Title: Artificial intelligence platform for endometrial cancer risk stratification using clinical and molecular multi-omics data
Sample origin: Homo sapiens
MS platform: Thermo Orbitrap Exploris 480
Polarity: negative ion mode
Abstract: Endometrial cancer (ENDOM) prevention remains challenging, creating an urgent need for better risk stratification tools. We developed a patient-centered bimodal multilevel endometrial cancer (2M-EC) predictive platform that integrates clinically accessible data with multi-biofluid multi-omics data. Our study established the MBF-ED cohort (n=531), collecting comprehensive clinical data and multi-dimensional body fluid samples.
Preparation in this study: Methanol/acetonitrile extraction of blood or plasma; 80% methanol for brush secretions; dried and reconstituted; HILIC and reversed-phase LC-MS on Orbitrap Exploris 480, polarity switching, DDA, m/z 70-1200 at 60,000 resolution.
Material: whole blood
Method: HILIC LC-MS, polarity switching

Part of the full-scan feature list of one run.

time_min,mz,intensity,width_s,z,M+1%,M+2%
6.64,596.054,1.3e6,6,-,-,-
6.64,504.056,1.2e6,7,-,-,-
6.64,678.056,1.2e6,5,-,-,-
6.64,860.939,1.0e6,5,-,-,-
6.64,807.956,9.5e5,3,-,-,-
6.64,73.030,8.3e5,8,-,-,-
6.64,1040.916,8.1e5,4,-,-,-
6.64,725.953,7.9e5,3,-,-,-
6.64,1032.930,6.8e5,3,-,-,-
6.65,836.976,8.8e6,13,1,22,16
6.65,746.986,3.4e6,7,-,-,-
6.65,758.967,1.9e6,9,2,52,-
6.65,893.952,1.9e6,3,-,-,-
6.65,942.940,1.7e6,6,-,-,-
6.65,920.982,1.3e6,9,-,-,-
6.65,876.968,1.0e6,5,-,-,-
6.65,1188.948,9.9e5,5,-,-,-
6.65,717.965,9.6e5,5,-,-,-
6.65,318.019,7.7e5,5,-,-,-
6.67,246.981,6.7e6,17,-,-,-
6.67,844.963,2.6e6,10,-,-,-
6.67,1016.957,2.3e6,8,-,-,-
6.67,799.968,2.0e6,5,2,62,-
6.67,762.960,1.8e6,4,-,-,-
6.67,637.079,1.3e6,6,-,-,-
6.67,794.966,1.2e6,5,-,-,-
6.67,82.112,1.1e6,3,-,-,-
6.67,236.999,9.8e5,7,-,-,-
6.67,811.949,9.3e5,5,-,-,-
6.67,1004.977,8.4e5,8,2,106,-
6.67,320.034,7.7e5,5,-,-,-
6.67,901.939,7.3e5,5,-,-,-
6.67,927.466,6.5e5,4,-,-,-
6.67,532.983,5.7e5,4,-,-,-
6.68,427.018,6.2e6,18,1,15,-
6.68,345.016,6.0e6,11,1,10,-
6.68,840.970,2.0e6,8,2,85,-
6.68,668.977,1.4e6,9,-,-,-
6.68,696.989,1.4e6,9,-,-,-
6.68,627.975,1.3e6,5,-,-,-
